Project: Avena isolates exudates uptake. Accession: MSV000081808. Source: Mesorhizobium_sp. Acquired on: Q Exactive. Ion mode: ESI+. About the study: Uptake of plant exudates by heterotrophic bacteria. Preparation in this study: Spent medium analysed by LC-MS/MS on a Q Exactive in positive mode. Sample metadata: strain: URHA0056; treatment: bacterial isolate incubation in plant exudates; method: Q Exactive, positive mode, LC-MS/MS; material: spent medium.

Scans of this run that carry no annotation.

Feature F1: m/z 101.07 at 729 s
Mz 55.0554 Int 122
Mz 59.0615 Int 1000
Mz 60.0454 Int 78
Mz 74.0609 Int 59
Mz 74.0974 Int 67
Mz 83.0865 Int 203
Mz 101.0717 Int 60

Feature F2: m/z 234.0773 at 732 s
Mz 112.0742 Int 221
Mz 128.9541 Int 68
Mz 144.9936 Int 865
Mz 234.0779 Int 1000

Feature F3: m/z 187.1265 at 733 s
Mz 83.0863 Int 147
Mz 88.0225 Int 1000
Mz 104.9933 Int 106
Mz 130.9389 Int 59
Mz 142.0690 Int 51
Mz 187.1271 Int 998

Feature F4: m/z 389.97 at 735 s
Mz 57.0710 Int 48
Mz 71.0867 Int 180
Mz 149.0239 Int 1000
Mz 167.0347 Int 282
Mz 273.9626 Int 69
Mz 291.9743 Int 234
Mz 301.9950 Int 203
Mz 304.9802 Int 56
Mz 321.9844 Int 156
Mz 345.9844 Int 512
Mz 389.9751 Int 813

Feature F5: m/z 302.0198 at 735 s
Mz 70.0664 Int 173
Mz 72.9384 Int 184
Mz 90.9486 Int 105
Mz 99.0927 Int 86
Mz 99.9489 Int 81
Mz 112.1004 Int 1000
Mz 114.9358 Int 95
Mz 116.9518 Int 64
Mz 132.9462 Int 87
Mz 162.0085 Int 65
Mz 174.0088 Int 100
Mz 212.0264 Int 70
Mz 220.9706 Int 80
Mz 229.9996 Int 183
Mz 243.0065 Int 194
Mz 258.0313 Int 71
Mz 261.0183 Int 81
Mz 302.0206 Int 869

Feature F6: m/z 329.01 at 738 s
Mz 98.9850 Int 1000
Mz 174.9931 Int 238
Mz 176.9901 Int 146
Mz 252.9981 Int 114

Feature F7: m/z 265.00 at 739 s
Mz 223.9778 Int 426
Mz 241.9885 Int 1000
Mz 256.0043 Int 323

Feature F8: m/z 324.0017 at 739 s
Mz 64.9159 Int 52
Mz 66.9724 Int 53
Mz 132.9064 Int 59
Mz 196.9998 Int 94
Mz 198.9543 Int 148
Mz 212.9713 Int 91
Mz 251.9806 Int 240
Mz 262.9817 Int 68
Mz 264.9896 Int 1000
Mz 280.0094 Int 62
Mz 281.9926 Int 111
Mz 282.9981 Int 64
Mz 324.0027 Int 858

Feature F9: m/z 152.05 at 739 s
Mz 53.2204 Int 13
Mz 53.7985 Int 12
Mz 54.6621 Int 11
Mz 58.0662 Int 137
Mz 59.0741 Int 173
Mz 78.2246 Int 12
Mz 79.6471 Int 12
Mz 85.6663 Int 15
Mz 102.3317 Int 12
Mz 131.6294 Int 14
Mz 141.1959 Int 13
Mz 152.0479 Int 1000

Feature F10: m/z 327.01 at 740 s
Mz 98.9850 Int 1000
Mz 174.9927 Int 440
Mz 251.0013 Int 153

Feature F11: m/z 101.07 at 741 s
Mz 55.0553 Int 110
Mz 59.0615 Int 1000
Mz 74.0611 Int 80
Mz 83.0864 Int 236
Mz 101.0720 Int 72

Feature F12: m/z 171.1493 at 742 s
Mz 72.0454 Int 252
Mz 83.0865 Int 65
Mz 89.0719 Int 545
Mz 125.1080 Int 26
Mz 171.1499 Int 1000

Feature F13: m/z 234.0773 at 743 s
Mz 112.0740 Int 233
Mz 144.9936 Int 978
Mz 234.0779 Int 1000

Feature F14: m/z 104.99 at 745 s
Mz 60.0820 Int 130
Mz 62.9878 Int 95
Mz 70.0662 Int 830
Mz 84.9968 Int 120
Mz 88.0767 Int 1000

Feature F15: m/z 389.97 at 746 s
Mz 57.0710 Int 104
Mz 71.0866 Int 200
Mz 149.0240 Int 1000
Mz 167.0345 Int 286
Mz 273.9624 Int 41
Mz 291.9750 Int 151
Mz 301.9942 Int 159
Mz 321.9839 Int 50
Mz 345.9845 Int 255
Mz 389.9751 Int 584

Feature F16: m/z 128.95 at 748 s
Mz 62.9829 Int 1000
Mz 69.0710 Int 103
Mz 77.0062 Int 102
Mz 82.0078 Int 92
Mz 83.0866 Int 94
Mz 84.1161 Int 100
Mz 88.0762 Int 116

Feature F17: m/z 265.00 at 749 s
Mz 103.0398 Int 40
Mz 223.9779 Int 457
Mz 241.9884 Int 1000
Mz 256.0038 Int 264

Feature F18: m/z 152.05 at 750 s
Mz 58.0663 Int 117
Mz 59.0741 Int 192
Mz 59.9132 Int 11
Mz 89.0606 Int 20
Mz 99.0169 Int 13
Mz 130.9839 Int 14
Mz 152.0479 Int 1000

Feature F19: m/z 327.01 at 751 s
Mz 98.9849 Int 1000
Mz 174.9928 Int 584
Mz 251.0008 Int 174

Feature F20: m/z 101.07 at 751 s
Mz 55.0553 Int 130
Mz 59.0615 Int 1000
Mz 60.0454 Int 78
Mz 74.0975 Int 66
Mz 83.0865 Int 277
Mz 101.0719 Int 64

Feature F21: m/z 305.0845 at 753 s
Mz 79.0920 Int 26
Mz 104.9935 Int 36
Mz 113.0602 Int 39
Mz 115.0372 Int 130
Mz 117.1047 Int 22
Mz 215.1177 Int 24
Mz 219.1746 Int 244
Mz 262.8210 Int 27
Mz 279.2950 Int 27
Mz 305.0853 Int 1000

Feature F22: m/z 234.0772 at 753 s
Mz 112.0742 Int 225
Mz 128.9542 Int 91
Mz 144.9935 Int 835
Mz 234.0776 Int 1000

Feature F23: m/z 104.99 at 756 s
Mz 53.0396 Int 148
Mz 58.0664 Int 145
Mz 58.9263 Int 95
Mz 60.0818 Int 167
Mz 62.9295 Int 93
Mz 63.0226 Int 112
Mz 70.0661 Int 795
Mz 88.0766 Int 1000

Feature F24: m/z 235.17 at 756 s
Mz 56.0520 Int 21
Mz 57.0708 Int 29
Mz 97.8970 Int 24
Mz 112.0742 Int 39
Mz 128.9545 Int 112
Mz 144.9934 Int 246
Mz 175.8105 Int 21
Mz 179.1078 Int 35
Mz 183.0411 Int 24
Mz 235.1701 Int 1000

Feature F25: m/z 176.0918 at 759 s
Mz 87.0449 Int 455
Mz 90.0559 Int 193
Mz 98.0609 Int 475
Mz 98.9850 Int 167
Mz 116.0713 Int 657
Mz 140.0711 Int 303
Mz 149.0240 Int 205
Mz 176.0925 Int 1000

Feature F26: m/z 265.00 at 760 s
Mz 223.9777 Int 387
Mz 241.9883 Int 1000
Mz 256.0039 Int 250

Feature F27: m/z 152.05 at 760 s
Mz 54.9866 Int 11
Mz 58.0663 Int 146
Mz 59.0741 Int 234
Mz 70.9596 Int 13
Mz 136.8964 Int 14
Mz 152.0478 Int 1000

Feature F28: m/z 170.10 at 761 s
Mz 72.0454 Int 379
Mz 83.0868 Int 76
Mz 89.0719 Int 712
Mz 170.0970 Int 1000

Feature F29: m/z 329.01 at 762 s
Mz 98.9850 Int 1000
Mz 174.9931 Int 374
Mz 176.9898 Int 127
Mz 252.9984 Int 113

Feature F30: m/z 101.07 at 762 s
Mz 55.0554 Int 95
Mz 59.0615 Int 1000
Mz 60.0455 Int 68
Mz 74.0975 Int 84
Mz 83.0865 Int 281

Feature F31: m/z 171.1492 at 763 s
Mz 72.0454 Int 248
Mz 83.0864 Int 57
Mz 89.0718 Int 496
Mz 171.1498 Int 1000

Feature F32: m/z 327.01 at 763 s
Mz 98.9850 Int 1000
Mz 174.9928 Int 578
Mz 250.9999 Int 190

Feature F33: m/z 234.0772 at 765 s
Mz 112.0741 Int 229
Mz 128.9538 Int 142
Mz 144.9934 Int 1000
Mz 234.0777 Int 998

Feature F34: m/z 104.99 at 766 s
Mz 53.0397 Int 140
Mz 60.0819 Int 229
Mz 70.0661 Int 757
Mz 88.0764 Int 1000

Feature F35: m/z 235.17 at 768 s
Mz 57.0709 Int 22
Mz 88.0225 Int 18
Mz 112.0745 Int 33
Mz 128.9539 Int 87
Mz 144.9935 Int 260
Mz 179.1057 Int 62
Mz 217.1556 Int 20
Mz 235.1700 Int 1000

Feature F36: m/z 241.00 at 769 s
Mz 62.9827 Int 193
Mz 116.1085 Int 161
Mz 124.9882 Int 173
Mz 169.8488 Int 169
Mz 172.0583 Int 199
Mz 175.9860 Int 312
Mz 213.9936 Int 1000
Mz 223.9778 Int 323
Mz 232.0042 Int 713

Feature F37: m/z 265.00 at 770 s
Mz 223.9778 Int 418
Mz 241.9882 Int 1000
Mz 248.1132 Int 163
Mz 256.0035 Int 325

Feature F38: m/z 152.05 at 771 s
Mz 58.0662 Int 130
Mz 59.0741 Int 180
Mz 89.0604 Int 16
Mz 152.0478 Int 1000

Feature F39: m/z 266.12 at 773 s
Mz 223.9779 Int 114
Mz 230.1026 Int 91
Mz 241.9881 Int 353
Mz 248.1139 Int 1000
Mz 256.0038 Int 50

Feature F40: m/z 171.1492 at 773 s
Mz 72.0455 Int 255
Mz 83.0865 Int 54
Mz 89.0719 Int 517
Mz 171.1499 Int 1000

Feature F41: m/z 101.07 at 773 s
Mz 55.0553 Int 127
Mz 59.0615 Int 1000
Mz 60.0455 Int 69
Mz 83.0865 Int 200

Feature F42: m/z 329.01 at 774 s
Mz 98.9850 Int 1000
Mz 174.9933 Int 386
Mz 176.9901 Int 164
Mz 251.0005 Int 48
Mz 252.9974 Int 63

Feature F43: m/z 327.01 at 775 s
Mz 98.9850 Int 1000
Mz 174.9928 Int 460
Mz 251.0010 Int 215

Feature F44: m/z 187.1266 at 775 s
Mz 83.0866 Int 154
Mz 88.0225 Int 943
Mz 104.9933 Int 107
Mz 105.0489 Int 58
Mz 187.1271 Int 1000

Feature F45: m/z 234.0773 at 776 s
Mz 112.0740 Int 214
Mz 128.9542 Int 188
Mz 133.0640 Int 39
Mz 144.9935 Int 930
Mz 234.0776 Int 1000

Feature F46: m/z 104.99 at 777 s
Mz 58.0662 Int 223
Mz 60.0818 Int 150
Mz 67.8875 Int 120
Mz 70.0661 Int 804
Mz 88.0768 Int 1000

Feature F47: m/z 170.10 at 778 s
Mz 72.0454 Int 298
Mz 83.0865 Int 31
Mz 89.0719 Int 600
Mz 92.0505 Int 25
Mz 93.0584 Int 60
Mz 114.9623 Int 24
Mz 170.0972 Int 1000

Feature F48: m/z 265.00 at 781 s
Mz 223.9776 Int 480
Mz 241.9883 Int 1000
Mz 242.0123 Int 46
Mz 248.1140 Int 303
Mz 256.0037 Int 307

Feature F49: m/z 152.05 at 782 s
Mz 58.0663 Int 141
Mz 59.0741 Int 184
Mz 89.0607 Int 24
Mz 120.9779 Int 14
Mz 152.0479 Int 1000

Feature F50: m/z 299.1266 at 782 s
Mz 86.9929 Int 50
Mz 130.9391 Int 452
Mz 153.0142 Int 66
Mz 187.0016 Int 1000
Mz 243.0635 Int 80

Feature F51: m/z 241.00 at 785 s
Mz 83.0497 Int 202
Mz 129.8326 Int 242
Mz 148.9536 Int 251
Mz 213.9932 Int 1000
Mz 223.9776 Int 576
Mz 232.0045 Int 560

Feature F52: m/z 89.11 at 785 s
Mz 70.0662 Int 939
Mz 71.0694 Int 78
Mz 72.0454 Int 676
Mz 72.0818 Int 1000

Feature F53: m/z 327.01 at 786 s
Mz 98.9850 Int 1000
Mz 174.9928 Int 428
Mz 251.0014 Int 165

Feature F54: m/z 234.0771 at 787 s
Mz 112.0740 Int 225
Mz 128.9545 Int 245
Mz 144.9934 Int 879
Mz 179.1050 Int 40
Mz 234.0769 Int 1000

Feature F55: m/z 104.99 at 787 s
Mz 60.0818 Int 402
Mz 70.0661 Int 1000
Mz 88.0224 Int 196
Mz 88.0766 Int 990

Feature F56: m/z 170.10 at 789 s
Mz 72.0454 Int 328
Mz 83.0865 Int 73
Mz 89.0718 Int 730
Mz 170.0970 Int 1000

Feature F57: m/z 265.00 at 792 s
Mz 223.9775 Int 417
Mz 241.9883 Int 1000
Mz 248.1135 Int 75
Mz 256.0043 Int 281

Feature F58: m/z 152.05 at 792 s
Mz 52.0371 Int 12
Mz 58.0662 Int 116
Mz 59.0740 Int 167
Mz 89.0606 Int 26
Mz 106.9975 Int 13
Mz 152.0479 Int 1000

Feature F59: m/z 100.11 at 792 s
Mz 55.0553 Int 238
Mz 56.9659 Int 139
Mz 59.0615 Int 1000
Mz 71.9527 Int 87
Mz 83.0865 Int 645
Mz 100.1128 Int 151

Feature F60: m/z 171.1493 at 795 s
Mz 72.0454 Int 250
Mz 83.0865 Int 64
Mz 89.0718 Int 565
Mz 171.1498 Int 1000

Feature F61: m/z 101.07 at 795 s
Mz 55.0553 Int 99
Mz 59.0615 Int 1000
Mz 74.0974 Int 77
Mz 83.0865 Int 186

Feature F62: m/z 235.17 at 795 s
Mz 51.9910 Int 16
Mz 89.0613 Int 16
Mz 98.9655 Int 17
Mz 112.0737 Int 36
Mz 126.8301 Int 18
Mz 128.9541 Int 114
Mz 144.9937 Int 156
Mz 179.1060 Int 36
Mz 235.1700 Int 1000

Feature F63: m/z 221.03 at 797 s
Mz 62.9828 Int 68
Mz 87.9780 Int 159
Mz 105.0042 Int 87
Mz 117.9882 Int 360
Mz 160.9939 Int 1000
Mz 221.0270 Int 101

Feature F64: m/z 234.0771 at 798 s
Mz 112.0740 Int 194
Mz 144.9935 Int 1000
Mz 234.0775 Int 954

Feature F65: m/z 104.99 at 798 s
Mz 59.0092 Int 120
Mz 60.0819 Int 256
Mz 70.0662 Int 863
Mz 88.0222 Int 213
Mz 88.0766 Int 1000

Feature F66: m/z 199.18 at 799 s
Mz 74.0975 Int 269
Mz 83.0226 Int 1000
Mz 100.0766 Int 72
Mz 139.0120 Int 288
Mz 175.9859 Int 53
Mz 199.1816 Int 205

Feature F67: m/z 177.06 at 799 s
Mz 61.0408 Int 1000
Mz 74.0247 Int 123
Mz 88.0225 Int 355
Mz 98.9851 Int 120
Mz 117.0299 Int 126
Mz 149.0239 Int 444

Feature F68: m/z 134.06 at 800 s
Mz 61.0408 Int 949
Mz 74.0247 Int 1000
Mz 98.0612 Int 45
Mz 99.0199 Int 76
Mz 116.0714 Int 52
Mz 117.0302 Int 233
Mz 134.0637 Int 71

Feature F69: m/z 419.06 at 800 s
Mz 149.0238 Int 45
Mz 160.9939 Int 306
Mz 221.0266 Int 1000
Mz 359.0311 Int 249
Mz 419.0631 Int 311

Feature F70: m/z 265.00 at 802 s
Mz 223.9777 Int 396
Mz 241.9883 Int 1000
Mz 248.1140 Int 74
Mz 256.0045 Int 317

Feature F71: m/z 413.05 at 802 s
Mz 236.9917 Int 321
Mz 255.0021 Int 306
Mz 292.9811 Int 356
Mz 297.0240 Int 141
Mz 310.0091 Int 84
Mz 310.9919 Int 47
Mz 353.0141 Int 1000
Mz 354.0132 Int 47
Mz 413.0469 Int 699

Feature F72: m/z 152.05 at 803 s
Mz 58.0663 Int 160
Mz 59.0741 Int 191
Mz 67.9626 Int 12
Mz 80.0675 Int 10
Mz 152.0479 Int 1000

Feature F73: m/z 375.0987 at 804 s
Mz 83.0226 Int 479
Mz 139.0123 Int 133
Mz 199.0447 Int 1000
Mz 212.8842 Int 41

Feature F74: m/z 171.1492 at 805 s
Mz 72.0454 Int 269
Mz 83.0865 Int 61
Mz 89.0719 Int 545
Mz 171.1499 Int 1000
